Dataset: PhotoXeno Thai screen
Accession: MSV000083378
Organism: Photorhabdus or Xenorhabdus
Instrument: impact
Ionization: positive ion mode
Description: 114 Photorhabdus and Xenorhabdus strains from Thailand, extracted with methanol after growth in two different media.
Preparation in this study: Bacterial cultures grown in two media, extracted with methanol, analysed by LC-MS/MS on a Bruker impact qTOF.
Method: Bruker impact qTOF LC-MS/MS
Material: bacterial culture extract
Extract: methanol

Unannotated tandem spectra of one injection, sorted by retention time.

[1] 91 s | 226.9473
95.0666 14
118.0632 8
128.0484 15
132.0876 11
138.0588 8
139.0566 8
140.0575 10
155.0709 10
158.9646 100
181.1234 8

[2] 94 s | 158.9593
105.0701 17
115.0532 51
116.0596 15
117.0563 100
118.0581 15
121.0877 15
130.0636 49
131.0725 28
132.0800 46
140.0477 17

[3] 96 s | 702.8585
158.9650 37
175.0342 94
187.1069 25
204.0597 41
226.9521 96
227.0798 21
249.0611 100
250.0652 30
441.2971 69
442.2989 22

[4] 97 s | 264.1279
98.0589 15
107.0485 100
108.0522 15
110.0696 41
129.1006 15
130.0495 30
132.1024 25
136.0755 50
154.0715 17
155.0803 16

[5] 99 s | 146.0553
98.0590 12
103.0554 26
115.0534 17
117.0547 35
118.0652 54
127.0540 16
128.0487 26
131.0600 10
143.0748 19
146.0587 100

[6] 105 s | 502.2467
102.0543 5
132.1014 11
187.1079 100
188.1112 8
197.1277 7
199.0716 10
217.0826 11
261.1445 16
264.1310 5
298.1401 7

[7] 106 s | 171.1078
107.0527 100
111.9848 73
114.0910 46
115.0545 75
117.0572 55
122.0594 40
127.0522 35
128.0605 52
132.0777 34
143.0752 98

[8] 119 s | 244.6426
98.0592 17
103.0531 23
110.0707 10
120.0798 100
129.0653 12
129.1019 15
130.0861 10
147.1121 11
197.1287 42
225.1245 9

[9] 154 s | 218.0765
115.0535 15
130.0647 20
133.0520 10
143.0725 21
144.0801 100
145.0844 12
148.0754 16
158.0596 10
191.0854 29
192.0915 9

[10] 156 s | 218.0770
115.0530 10
130.0647 24
133.0518 13
143.0723 19
144.0805 100
148.0757 17
174.0905 10
176.0701 13
191.0853 34
192.0941 12

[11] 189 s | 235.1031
117.0566 19
130.0644 41
131.0717 24
133.0517 45
148.0750 100
159.0680 25
173.0832 32
174.0912 34
176.0706 84
218.0807 23

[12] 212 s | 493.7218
127.0859 3
155.0810 15
213.0874 2
229.1547 6
230.1135 100
231.1163 6
240.1709 4
268.1653 4

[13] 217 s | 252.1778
121.0758 10
122.0831 8
123.0545 7
123.0906 6
149.0704 11
150.0783 13
151.0859 29
177.1026 6
193.1333 100
194.1363 9

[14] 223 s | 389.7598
102.0539 10
120.0796 24
129.1017 9
197.1282 9
217.1337 16
244.1660 9
245.1136 100
246.1174 11
333.2203 15
389.7630 8

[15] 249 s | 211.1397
98.0589 79
114.0903 30
127.0859 7
137.0703 7
138.1270 44
153.0657 15
154.0732 100
155.0778 8
155.1539 17
183.1490 32

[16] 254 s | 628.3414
284.1242 10
415.2182 66
416.2217 12
597.8386 97
598.3396 60
598.8403 21
619.8335 100
620.3346 59
620.8356 22
628.3442 41

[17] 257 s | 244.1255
98.0589 11
103.0531 35
110.0711 9
112.0853 9
115.0537 14
120.0801 100
121.0807 12
129.1026 9
130.0645 17
144.0810 9

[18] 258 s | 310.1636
104.0517 86
120.0802 12
129.1017 16
130.0855 11
147.1123 27
217.1335 22
226.1552 10
244.1653 100
245.1287 10
245.1680 12

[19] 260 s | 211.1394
98.0589 97
110.0587 10
114.0904 100
127.0859 10
138.1271 55
153.0652 11
154.0732 45
155.1539 10
166.1228 8
183.1488 23

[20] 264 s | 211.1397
98.0590 100
110.0590 7
114.0904 61
127.0860 11
138.1271 51
139.1302 6
153.0658 8
154.0732 38
155.1542 8
183.1491 24

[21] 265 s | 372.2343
112.0863 3
126.1012 4
159.0914 5
188.0707 8
205.0971 3
230.1653 3
279.1978 36
279.6986 10
342.7131 2
372.2377 100

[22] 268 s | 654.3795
208.1078 16
217.1183 29
226.1179 11
314.1707 100
315.1747 18
321.1926 7
322.1770 12
339.2031 19
634.3547 14
652.3652 32

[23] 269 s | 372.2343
112.0860 3
126.1020 4
159.0916 5
188.0705 8
205.0972 3
223.1568 2
279.1980 34
279.6996 9
342.7142 2
372.2379 100

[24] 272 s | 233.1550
110.0705 33
116.0701 51
120.0797 71
129.1006 36
132.0797 25
132.1009 100
144.1025 36
159.0906 30
187.0840 41
220.0866 34

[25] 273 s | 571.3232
211.1449 61
213.1233 33
230.1135 62
244.1284 37
344.1635 100
455.2507 39
474.2364 32
562.8129 38
567.3502 53
568.3392 45

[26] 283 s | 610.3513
169.1337 22
183.1493 20
197.1284 50
211.1444 20
213.1234 100
229.1545 79
286.1760 29
296.1971 44
395.2645 27
610.3567 29

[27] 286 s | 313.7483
114.0905 100
142.0857 94
143.0889 8
185.1647 20
188.1756 27
196.1329 8
213.1596 48
220.1674 7
301.2596 11
313.7520 11

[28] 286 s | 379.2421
126.1020 3
159.0916 5
188.0702 7
205.0969 3
230.1652 3
286.2057 33
286.7071 9
287.2083 2
349.7219 2
379.2455 100

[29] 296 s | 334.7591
114.0904 100
115.0938 6
142.0856 82
143.0889 7
185.1647 39
213.1604 48
230.1973 18
326.2452 43
327.2483 8
334.7628 14

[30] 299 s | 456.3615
98.0587 18
126.0542 17
169.1334 63
170.1363 7
197.1284 58
198.1314 5
263.1390 100
264.1419 13
360.1919 100
361.1955 19

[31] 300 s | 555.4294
155.1178 5
200.1391 29
215.1390 10
228.1344 10
229.1545 82
230.1575 10
325.1867 9
326.2074 100
327.2108 18
553.3342 7

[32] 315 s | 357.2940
116.0697 17
120.0803 15
187.0869 37
203.0815 22
220.0887 15
270.1601 21
289.1545 20
299.1393 11
316.1657 100
345.1453 13

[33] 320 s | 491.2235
116.0703 9
120.0797 9
217.1329 6
229.1004 11
229.1544 100
230.1574 11
263.1388 21
360.1922 8
376.1700 20
377.1699 7

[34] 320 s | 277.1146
132.0108 14
190.0774 12
191.0852 66
192.0930 100
202.0773 19
203.0847 29
204.0925 12
205.1001 18
220.0882 99
231.1137 11

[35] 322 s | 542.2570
183.1488 12
187.1086 16
200.1391 13
211.1440 14
215.1026 16
215.1392 100
216.1420 11
229.1549 10
328.2241 9
425.2763 10

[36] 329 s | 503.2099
130.0647 10
183.0918 13
184.0757 50
185.0792 7
188.0705 7
229.0971 100
230.1003 13
257.0922 4
283.1435 4
503.2133 5

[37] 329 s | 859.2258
136.0612 75
137.0632 3
184.0762 3
229.0974 10
348.0708 100
349.0740 11
410.0265 5
503.2132 6
540.0353 9
859.2300 5

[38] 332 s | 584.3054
116.0702 6
147.0755 14
215.1394 9
244.1289 100
245.1309 9
256.1662 5
303.1007 5
360.1928 11
512.2873 6
584.3087 5

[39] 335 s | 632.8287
147.0759 25
155.0804 31
229.1552 73
244.1288 100
263.1389 43
337.2222 17
358.1400 17
360.1919 90
361.1949 18
365.2182 17

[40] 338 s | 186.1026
97.9675 32
100.0747 100
110.0609 43
111.0439 29
115.0524 29
120.0802 28
128.0700 51
128.1394 29
144.1136 22
163.0838 49

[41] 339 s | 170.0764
98.0587 13
100.0751 100
104.9936 4
109.0154 6
110.0588 67
111.0436 66
122.0581 9
128.0697 37
132.0458 6
150.0549 9

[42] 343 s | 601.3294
98.0701 29
116.0700 26
184.0758 28
211.1449 24
229.0976 62
229.1551 100
255.1132 43
283.1082 22
598.3345 70
599.3342 22

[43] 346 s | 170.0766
96.0414 24
100.0741 100
104.0092 25
107.9813 32
110.0584 50
111.0435 96
115.0530 46
118.0628 33
128.0684 56
140.0501 39

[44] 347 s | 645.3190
116.0699 9
211.1444 9
217.1335 26
229.1544 100
230.1579 10
244.1286 10
270.1086 14
389.1826 18
417.1770 16
645.3227 16

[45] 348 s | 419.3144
142.0857 12
188.1754 23
213.1596 16
220.1673 12
232.1326 16
250.1438 25
326.2439 100
326.7446 11
327.2467 17
407.1813 9

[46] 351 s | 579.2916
212.1028 8
229.1544 100
230.1585 9
309.1456 6
326.2074 29
440.2497 9
570.7837 15
571.2838 11
571.7863 6
579.2963 15

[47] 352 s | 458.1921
116.0696 8
129.1023 10
130.0854 13
147.1136 6
183.1504 6
202.0536 8
229.1544 100
230.1580 6
263.1400 5
301.2128 10

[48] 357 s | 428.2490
197.1284 22
199.1078 21
263.1391 100
264.1422 15
296.1972 27
297.1870 60
297.6883 20
298.1769 65
360.1918 65
397.2445 68

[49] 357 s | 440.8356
114.0907 11
116.0698 6
142.0861 13
185.1651 22
213.1597 34
326.2440 100
327.2470 17
334.7641 7
439.2439 7
439.3279 8

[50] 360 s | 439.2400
114.0907 8
116.0701 6
142.0854 9
185.1646 18
213.1598 36
326.2440 100
327.2466 15
334.7635 7
388.7195 13
439.2426 17

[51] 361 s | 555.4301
116.0706 48
183.1477 37
211.1434 32
229.1555 100
244.1277 22
263.1391 60
326.2061 41
360.1905 80
445.2047 55
446.2112 22

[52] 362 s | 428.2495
197.1285 21
199.1079 20
263.1396 100
264.1423 17
296.1963 26
297.1869 65
297.6890 23
298.1765 48
360.1917 68
397.2447 59

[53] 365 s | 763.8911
147.0756 8
229.1544 16
230.1103 12
244.1293 100
245.1315 18
263.1393 9
274.0921 8
326.2083 10
360.1909 20
656.3247 8

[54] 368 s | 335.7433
129.1015 37
130.0854 36
147.1124 75
171.1491 100
185.1652 61
199.1440 36
213.1598 54
216.0112 12
260.1972 79
312.2290 13

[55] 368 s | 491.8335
185.1283 50
213.1588 10
256.2018 14
258.1449 9
275.1711 15
284.1972 17
383.2665 9
388.2550 18
487.3239 9
491.8375 100

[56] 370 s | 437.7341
116.0699 100
117.0733 6
134.0707 14
232.1331 8
247.1555 7
250.1444 14
251.1482 4
275.1506 8
408.1878 18
409.1901 4

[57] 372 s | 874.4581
134.0711 50
211.1440 39
229.1548 32
247.1555 41
275.1497 38
326.2085 53
408.1882 61
521.2698 40
549.2671 100
874.4578 95

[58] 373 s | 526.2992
158.0840 34
171.0917 75
215.1390 100
227.1540 84
229.1554 28
284.1750 33
312.1709 77
395.2291 60
413.2183 42
526.3035 64

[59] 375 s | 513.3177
114.0536 69
185.1626 19
213.1594 29
228.0981 100
229.1019 18
257.1582 30
258.1452 28
275.1705 32
327.1672 58
388.2555 33

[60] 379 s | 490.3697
114.0903 47
116.0700 19
142.0860 40
185.1640 63
196.1319 17
211.1440 22
213.1597 87
312.2273 21
326.2448 100
327.2465 30
